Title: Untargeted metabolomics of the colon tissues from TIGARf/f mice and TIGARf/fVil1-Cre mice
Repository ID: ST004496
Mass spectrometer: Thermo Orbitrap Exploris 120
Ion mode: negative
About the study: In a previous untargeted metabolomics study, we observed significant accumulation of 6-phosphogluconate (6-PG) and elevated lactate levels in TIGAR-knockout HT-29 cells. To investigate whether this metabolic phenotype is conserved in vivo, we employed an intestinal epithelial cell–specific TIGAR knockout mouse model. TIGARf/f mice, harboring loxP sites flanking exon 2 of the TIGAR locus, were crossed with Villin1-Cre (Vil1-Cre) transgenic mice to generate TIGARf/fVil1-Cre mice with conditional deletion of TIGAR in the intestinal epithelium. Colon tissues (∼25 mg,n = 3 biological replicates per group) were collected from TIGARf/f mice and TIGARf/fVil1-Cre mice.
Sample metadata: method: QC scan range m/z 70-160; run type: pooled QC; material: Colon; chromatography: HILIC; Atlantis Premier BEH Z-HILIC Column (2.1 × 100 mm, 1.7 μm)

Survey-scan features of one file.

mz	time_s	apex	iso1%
88.0404	36	1.3e5	-
74.0247	36	5.9e4	-
100.9336	36	9.5e3	-
103.9567	37	3.5e4	-
146.9586	37	1.7e4	-
97.0410	37	9.2e3	-
98.0248	38	8.1e4	-
85.0294	38	3.2e4	-
124.9992	38	8.6e3	-
118.0159	38	8.2e4	-
117.9287	38	4.7e4	-
147.9465	38	1.8e4	-
118.9269	38	1.4e4	-
109.0297	38	1.2e4	-
98.9492	39	1.0e5	-
145.0268	39	8.1e4	-
112.9856	39	7.9e4	-
132.8678	39	6.3e4	-
103.9567	39	4.8e4	-
112.0153	39	4.5e4	-
150.9210	39	5.1e3	-
146.9599	39	2.0e4	-
146.9592	39	1.8e4	-
149.9447	39	7.5e3	-
104.0130	40	6.5e4	-
111.0200	40	7.7e4	-
118.0296	40	5.0e3	-
101.0020	40	4.8e3	-
80.0016	41	1.2e5	-
95.0251	41	5.0e4	-
129.0921	41	4.1e4	7
112.9993	41	3.1e4	-
123.0311	41	9.8e3	-
121.0407	41	6.6e3	-
87.0451	41	2.6e4	-
119.0363	41	2.2e4	-
94.0298	41	8.8e3	-
145.0268	42	8.4e4	-
75.0088	42	4.5e4	-
125.0358	42	2.6e4	-
118.9269	42	1.2e4	-
84.9907	42	1.2e5	-
109.0156	42	7.1e4	-
104.0128	42	7.0e4	-
146.9733	42	1.5e4	-
112.0152	43	4.7e4	-
90.0097	43	3.3e4	-
136.9993	43	7.3e3	-
113.0550	43	3.1e4	-
92.0128	44	4.0e4	-
116.0717	44	2.7e4	-
146.9586	44	1.8e4	-
85.9996	44	1.0e5	-
126.0309	44	6.3e4	-
120.0206	44	3.1e4	-
94.0240	44	2.1e4	-
103.0175	44	1.6e4	-
146.0306	44	5.4e3	-
84.9907	45	1.2e5	-
74.0247	45	6.6e4	4
112.9225	45	3.4e4	-
146.9871	45	2.1e4	-
129.0194	45	6.9e3	-
146.9597	46	1.8e4	-
127.0149	46	1.8e4	-
95.0363	46	8.7e3	-
134.8946	46	1.1e5	-
118.0159	47	8.4e4	-
109.0156	47	7.7e4	-
79.0176	47	3.3e4	-
84.9907	47	1.2e5	-
143.1077	48	1.0e5	-
123.0311	48	8.7e3	-
141.0097	48	9.3e3	-
94.0298	48	7.9e3	-
157.0505	48	6.6e3	-
112.0468	48	5.0e3	-
137.0244	49	5.5e4	-
76.9700	49	2.5e4	-
103.0176	49	1.7e4	11
118.9269	49	1.0e4	-
96.9696	49	6.0e3	-
96.0091	49	6.1e4	-
121.9440	50	2.4e4	-
84.9907	51	1.2e5	-
85.9996	51	1.1e5	-
123.9021	51	9.6e4	-
115.0765	51	3.8e4	-
118.9268	51	1.2e4	-
88.0404	51	1.1e5	-
134.8946	51	1.1e5	-
98.0247	51	8.2e4	-
103.9567	51	3.1e4	-
92.0254	52	4.5e4	6
117.9287	52	4.3e4	-
92.0128	52	4.0e4	-
90.0097	52	3.7e4	6
151.0124	52	9.4e3	-
123.0311	52	8.1e3	-
135.0424	52	1.3e5	-
104.0128	52	7.5e4	-
112.0153	52	4.5e4	-
79.0176	52	3.7e4	-
112.9993	52	3.3e4	-
106.0285	52	3.3e4	-
146.9871	52	2.2e4	-
145.0268	53	9.2e4	-
74.0247	53	6.2e4	-
146.9084	53	5.3e4	-
148.9066	53	2.5e4	-
103.0176	53	2.0e4	-
155.8741	53	1.6e4	-
157.8719	53	7.1e3	-
112.9856	53	7.4e4	-
122.0346	54	2.1e4	-
107.0125	54	1.6e4	-
108.0316	54	3.7e4	-
112.9225	55	3.6e4	-
159.1026	55	1.0e4	-
143.1077	55	1.1e5	-
98.0249	55	7.7e4	-
90.0277	56	1.6e4	-
123.9021	56	9.6e4	-
103.9567	56	3.1e4	-
118.9268	56	1.0e4	-
90.0097	57	3.0e4	-
112.9856	57	7.7e4	-
104.0128	57	6.6e4	-
96.0091	58	6.1e4	-
75.0087	58	4.6e4	-
85.0294	58	3.2e4	-
123.9022	58	8.9e4	-
119.9471	58	6.3e4	-
117.9287	58	4.1e4	-
118.9268	58	1.2e4	-
123.0311	58	6.9e3	-
98.0249	59	8.1e4	-
112.9856	59	7.3e4	-
102.0560	59	1.7e4	-
105.0710	59	1.6e4	-
118.0159	59	8.3e4	-
112.0153	59	4.7e4	-
92.0128	59	4.0e4	12
157.0869	59	3.1e4	9
119.0363	59	2.4e4	-
122.0346	59	2.1e4	-
103.0176	59	1.8e4	-
145.0268	60	8.6e4	-
104.0128	60	7.3e4	-
111.0312	60	1.0e4	-
120.0368	60	8.8e3	-
88.0404	60	1.3e5	-
84.9907	61	1.2e5	-
85.9996	61	9.8e4	-
119.9470	61	6.8e4	-
112.9856	61	6.8e4	-
92.0128	61	4.0e4	12
93.0094	61	3.8e4	-
114.0560	61	2.8e4	-
119.9760	61	2.3e4	-
112.9225	61	3.7e4	-
118.9269	61	1.3e4	-
117.9287	62	4.0e4	-
150.9888	62	1.8e4	-
112.0153	63	4.9e4	-
74.0247	63	6.1e4	-
87.0451	63	2.6e4	-
111.0312	63	1.1e4	-
123.0311	64	8.0e3	-
80.9652	64	6.9e3	-
153.9816	64	4.7e3	-
123.9023	64	8.0e4	-
111.0200	65	8.3e4	-
103.9567	65	3.0e4	-
96.0203	65	1.3e5	-
88.0404	65	1.2e5	-
112.9856	65	6.9e4	-
121.9440	65	2.4e4	-
97.0295	65	4.7e3	-
100.9461	66	4.2e4	-
119.0363	66	2.0e4	-
102.0560	66	1.8e4	-
123.0311	66	7.2e3	-
121.0408	66	5.8e3	-
124.0516	66	6.1e3	-
104.0128	67	7.0e4	-
146.9597	67	1.8e4	-
136.0152	67	1.1e4	-
139.0765	67	6.1e3	-
112.9856	68	7.5e4	-
90.0097	68	3.5e4	-
146.9871	68	2.2e4	-
118.9268	68	9.0e3	-
89.0230	68	6.4e3	-
84.9907	69	1.3e5	-
74.0247	69	6.2e4	-
112.9225	69	3.6e4	-
79.0178	69	3.0e4	-
146.9585	69	1.6e4	-
94.0298	69	8.4e3	-
85.9996	70	9.6e4	-
109.0156	70	7.2e4	-
126.0309	70	6.8e4	-
113.0357	70	2.1e4	-
145.0870	70	1.2e4	-
104.0129	71	6.6e4	-
80.0016	71	1.1e5	-
114.0561	71	2.9e4	-
119.0363	71	2.4e4	-
72.9931	71	2.2e4	-
141.0113	71	1.0e4	-
84.9907	72	1.2e5	-
71.0138	72	2.4e4	-
123.0311	72	7.7e3	-
116.0717	73	2.9e4	-
94.0298	73	7.8e3	-
112.0465	73	5.5e3	-
126.0309	73	6.3e4	-
103.0176	73	2.0e4	-
111.0312	74	9.6e3	-
123.9023	74	8.5e4	-
104.0128	74	6.6e4	-
103.9567	74	2.7e4	-
95.0250	74	2.7e4	-
118.9268	74	8.7e3	-
84.9907	75	1.2e5	-
146.9689	75	4.2e4	-
117.9287	75	3.5e4	-
120.0338	75	1.7e4	-
83.0266	75	7.9e3	-
123.0311	75	7.6e3	-
118.0299	75	4.9e3	-
109.0156	75	7.1e4	-
74.0247	75	6.4e4	-
82.9542	75	8.5e3	-
100.9464	76	3.7e4	-
123.9021	77	8.7e4	-
112.9856	77	7.3e4	-
120.0262	77	9.4e3	-
85.9996	77	8.9e4	-
98.0249	77	7.7e4	-
96.0091	78	5.7e4	-
140.0353	78	7.5e3	-
118.0159	78	8.4e4	-
92.0128	78	3.8e4	-
112.9993	78	3.0e4	-
103.9567	78	3.0e4	-
85.0056	78	1.3e4	-
112.0537	78	1.2e4	-
123.0310	78	6.3e3	-
135.0424	79	1.1e5	-
118.9269	79	9.6e3	-
112.0153	79	4.4e4	-
111.0312	79	1.0e4	-
147.0299	80	4.8e4	-
75.0088	80	4.6e4	-
106.0285	80	2.8e4	-
129.0193	80	1.7e4	-
111.0088	80	1.6e4	-
88.0404	80	1.3e5	-
80.0016	80	1.2e5	-
126.0309	80	7.0e4	-
119.9473	80	6.2e4	-
104.0128	81	6.9e4	-
90.0097	81	3.3e4	-
103.9567	82	2.9e4	-
92.0128	82	4.0e4	13
141.0102	82	1.2e4	-
123.9021	83	8.5e4	-
95.0250	83	2.6e4	-
118.9269	83	9.0e3	-
123.0311	83	7.1e3	-
112.0465	83	5.5e3	-
117.9287	83	4.1e4	-
112.0233	83	6.8e3	-
85.9996	84	9.1e4	-
72.9931	84	3.0e4	-
122.0246	84	1.2e4	-
92.0254	84	8.5e4	-
94.9806	84	5.4e4	-
112.9225	84	3.6e4	-
119.0364	84	2.5e4	-
143.1077	85	9.3e4	-
92.0254	85	9.9e4	5
145.0268	85	9.5e4	-
118.0159	85	9.4e4	-
109.0158	85	8.0e4	-
79.0176	85	3.9e4	-
90.0097	85	3.6e4	-
123.0185	85	3.3e4	-
157.0130	85	2.8e4	-
84.9907	86	1.3e5	-
104.0128	86	7.7e4	-
74.0247	86	6.6e4	-
112.0153	86	5.1e4	-
100.9461	86	4.5e4	-
75.0087	86	3.9e4	-
108.0316	86	3.6e4	-
122.0346	86	2.1e4	-
103.0176	86	2.0e4	7
132.0441	86	5.5e3	-
91.0553	86	4.9e3	-
85.9996	86	8.9e4	-
109.0156	86	7.3e4	-
92.0128	86	4.1e4	12
112.9993	86	3.0e4	-
107.0125	86	1.6e4	-
111.0312	86	1.0e4	-
134.8946	87	7.9e4	-
113.0550	87	3.0e4	-
80.9168	87	1.5e4	-
123.0311	87	8.1e3	-
117.9287	87	3.5e4	-
87.0451	87	2.6e4	-
115.9445	87	7.2e3	-
112.9856	88	7.8e4	-
112.9225	88	3.8e4	-
94.9806	88	5.2e4	-
112.0406	89	1.3e4	-
110.9758	89	7.6e3	-
93.0094	89	4.9e4	-
112.0153	89	4.5e4	-
95.0250	89	2.6e4	-
109.9996	89	1.8e4	-
116.0254	89	1.6e4	-
145.0268	90	8.8e4	-
104.0128	90	6.4e4	-
116.0717	90	3.0e4	-
146.9587	90	1.6e4	-
141.0098	90	1.1e4	-
85.0294	90	3.3e4	-
94.0299	90	9.1e3	-
80.0016	91	1.2e5	-
92.0128	91	4.0e4	-
104.0128	91	6.9e4	-
90.0097	91	3.2e4	-
102.0560	91	1.9e4	-
134.8946	92	5.5e4	-
120.0348	92	1.7e4	-
112.0537	92	1.2e4	-
111.0312	92	1.0e4	-
84.9907	92	1.2e5	-
80.0016	92	1.1e5	-
74.0247	92	6.7e4	-
119.9470	92	5.8e4	-
92.0257	92	3.8e4	-
112.9225	92	3.5e4	-
136.0152	92	1.1e4	-
129.0192	92	6.2e3	-
118.0297	92	5.9e3	-
98.0247	93	7.6e4	-
79.0176	93	3.3e4	-
123.0311	93	7.5e3	-
85.9996	93	8.3e4	-
126.0309	93	7.4e4	-
125.0467	93	8.2e3	-
112.9856	94	7.1e4	-
131.0714	94	5.8e4	8
75.0087	94	4.2e4	-
118.9269	94	9.8e3	-
119.9473	94	5.5e4	-
103.9567	94	2.8e4	-
98.0249	95	7.2e4	-
112.9225	95	3.9e4	-
87.0451	95	8.9e4	4
103.0175	95	1.7e4	-
109.0156	96	7.5e4	-
93.0094	96	5.7e4	-
117.0557	96	4.0e4	7
95.0251	96	2.8e4	-
84.9907	96	1.2e5	-
87.0451	96	8.1e4	5
145.0268	96	8.1e4	-
122.0346	96	2.0e4	-
83.0263	96	6.8e3	-
71.0502	96	6.6e3	-
92.0128	97	3.6e4	-
112.0548	97	1.1e4	-
112.0576	97	5.2e3	-
96.0091	97	5.0e4	-
75.0087	97	4.5e4	-
113.0357	97	2.1e4	-
103.0175	97	1.6e4	-
143.1077	98	7.8e4	-
113.0550	98	3.4e4	-
129.0193	98	1.2e4	-
126.0309	98	8.1e4	-
85.0294	98	3.5e4	-
84.9907	99	1.2e5	-
74.0247	99	6.9e4	-
109.0156	99	6.8e4	-
104.0128	99	6.8e4	-
112.0153	99	4.5e4	-
118.0159	99	8.0e4	-
119.9470	99	5.4e4	-
79.0176	99	3.4e4	-
146.9585	99	1.6e4	-
92.0128	100	3.7e4	-
90.0097	100	3.4e4	-
135.0424	100	1.2e5	-
